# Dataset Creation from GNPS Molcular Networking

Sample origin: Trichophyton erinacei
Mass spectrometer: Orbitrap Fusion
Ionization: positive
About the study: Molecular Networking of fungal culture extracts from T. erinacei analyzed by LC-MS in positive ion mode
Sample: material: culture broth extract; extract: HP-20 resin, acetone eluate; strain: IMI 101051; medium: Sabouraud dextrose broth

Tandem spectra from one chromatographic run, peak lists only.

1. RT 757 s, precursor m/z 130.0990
# HIGH [over 50%]
55.9451 84.0301 86.0831 102.0800
# MID [10 to 50%]
74.0851 112.0381
# LOW [up to 10%]
57.9561

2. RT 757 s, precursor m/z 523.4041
# HIGH [over 50%]
505.2101
# MID [10 to 50%]
239.1631 283.1711 316.3481 360.3841 457.3831 477.1980 479.4011 495.2180 501.2961

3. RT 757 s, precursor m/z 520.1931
# HIGH [over 50%]
348.1360 492.2480 502.1750 503.1890
# MID [10 to 50%]
405.1561 472.1481 474.1390 475.1671 484.1170 493.2010

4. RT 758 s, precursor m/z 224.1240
# HIGH [over 50%]
105.0671 195.0571
# MID [10 to 50%]
167.9961 179.0651 181.1101 196.0961 197.1131 206.1251
# LOW [up to 10%]
207.0811 213.0401

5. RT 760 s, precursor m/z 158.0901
# HIGH [over 50%]
112.0461 114.0891 130.0991
# MID [10 to 50%]
58.9700 73.0091 84.0411 86.1001 102.0751
# LOW [up to 10%]
55.9771 73.9320

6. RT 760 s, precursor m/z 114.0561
# HIGH [over 50%]
67.9091 86.0340 87.0601
# MID [10 to 50%]
83.9871
# LOW [up to 10%]
57.9190 59.0101 95.9541

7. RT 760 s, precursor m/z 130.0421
# HIGH [over 50%]
55.9641 86.0901 102.0831
# MID [10 to 50%]
74.0261 84.0221 112.1081
# LOW [up to 10%]
101.0180 103.0271

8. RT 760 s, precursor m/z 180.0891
# HIGH [over 50%]
136.0961 152.0801
# LOW [up to 10%]
126.0981 138.0790 153.1040 162.0820 162.9510

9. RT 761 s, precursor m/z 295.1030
# HIGH [over 50%]
163.1121
# MID [10 to 50%]
266.1181 276.0781 277.0861
# LOW [up to 10%]
164.0461 209.0380 221.0681 250.0400 251.0240 267.2341

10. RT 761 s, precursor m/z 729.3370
# HIGH [over 50%]
711.3900
# MID [10 to 50%]
701.3660 712.3680
# LOW [up to 10%]
431.1731 559.2791 598.3121 601.2660 616.2401 627.1801 702.3401

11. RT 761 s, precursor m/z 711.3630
# HIGH [over 50%]
434.1951 553.2730 640.3331 683.3370 693.3411
# MID [10 to 50%]
449.0930 581.2250 598.2521 684.3151 694.3710

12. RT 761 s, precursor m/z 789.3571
# HIGH [over 50%]
601.3051
# MID [10 to 50%]
573.3691 602.2421
# LOW [up to 10%]
431.2891 488.1561 556.2960 574.3860 583.4090

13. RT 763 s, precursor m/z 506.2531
# HIGH [over 50%]
403.2281 431.2020
# MID [10 to 50%]
318.1651 336.1501 432.1980
# LOW [up to 10%]
171.0281 261.1091 319.1091 404.2081 488.2641

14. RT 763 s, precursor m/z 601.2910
# HIGH [over 50%]
573.3110
# MID [10 to 50%]
431.2440 488.2501 574.3060 583.2380
# LOW [up to 10%]
318.1781 403.1181 489.1860 556.3970 584.3400

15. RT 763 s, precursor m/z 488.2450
# HIGH [over 50%]
460.2440
# MID [10 to 50%]
375.0820 461.1161
# LOW [up to 10%]
188.1091 290.1580 318.1690 347.1560 459.3811 470.1651

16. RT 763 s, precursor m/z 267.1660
# HIGH [over 50%]
221.1200 223.1221
# MID [10 to 50%]
130.0881 156.1001 200.0731 222.1281 224.1391 239.1231 249.0521 252.1061

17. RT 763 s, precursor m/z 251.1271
# HIGH [over 50%]
223.1240
# MID [10 to 50%]
207.1001 222.1551 224.1350 233.1181
# LOW [up to 10%]
204.1441 206.1501 208.1211 221.2071 234.1230

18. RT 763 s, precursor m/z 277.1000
# HIGH [over 50%]
233.1091 249.0971
# MID [10 to 50%]
232.1161 234.0521 235.0851 248.0961 250.1291
# LOW [up to 10%]
231.1340 258.1371 259.0941

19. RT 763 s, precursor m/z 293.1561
# HIGH [over 50%]
249.1661
# MID [10 to 50%]
179.0661 221.2261 247.1160 248.1201 250.1520 264.1521 265.1371 266.0370 275.1160

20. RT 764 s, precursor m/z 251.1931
# HIGH [over 50%]
207.1371 223.1590
# MID [10 to 50%]
137.0461 139.1061 195.0901 205.1021 208.1220 222.1711 224.1751 233.1521

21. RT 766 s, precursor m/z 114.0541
# HIGH [over 50%]
68.0591 85.9671
# MID [10 to 50%]
85.0121 96.0201
# LOW [up to 10%]
68.9611 84.0250

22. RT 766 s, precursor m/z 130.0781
# HIGH [over 50%]
55.9431 84.0380 86.0920 102.0451
# MID [10 to 50%]
74.0930 112.0371
# LOW [up to 10%]
101.0790

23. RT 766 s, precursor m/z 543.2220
# HIGH [over 50%]
515.1891 524.2220 525.1470 526.2161
# MID [10 to 50%]
417.0661 497.3011 498.2061 499.1501 514.2300 516.2211

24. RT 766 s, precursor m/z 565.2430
# HIGH [over 50%]
546.2100 547.2290 548.2220
# MID [10 to 50%]
518.2001 519.2191 520.1990 521.1960 536.2590 537.2080 538.2031

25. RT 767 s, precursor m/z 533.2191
# HIGH [over 50%]
515.2271
# MID [10 to 50%]
323.2050 371.1780 389.2291 488.1180 497.2141 504.1781 505.1811 514.2271 516.1750

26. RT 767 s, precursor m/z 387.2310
# HIGH [over 50%]
359.1790 369.2101
# MID [10 to 50%]
126.1421 222.0960 257.1320 283.1490 299.1790 327.1480 341.1561 370.2771

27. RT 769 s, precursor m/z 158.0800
# HIGH [over 50%]
112.0331 114.0861 130.0401
# MID [10 to 50%]
58.9951 73.0811 84.0271 86.0820 102.1270
# LOW [up to 10%]
55.9271 82.9941

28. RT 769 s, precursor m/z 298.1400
# HIGH [over 50%]
270.2000
# MID [10 to 50%]
235.0381 251.1121 253.1271 254.1760 269.1371 271.1020 279.1571 280.0721 281.0840

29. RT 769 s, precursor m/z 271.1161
# HIGH [over 50%]
186.0291 224.0810 225.1501 242.1741 253.0920 254.0931
# MID [10 to 50%]
172.0551 212.1321 226.0631 243.1521

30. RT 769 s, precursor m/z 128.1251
# HIGH [over 50%]
100.0741
# MID [10 to 50%]
59.9081 110.0191
# LOW [up to 10%]
57.9031 69.0061 71.9391
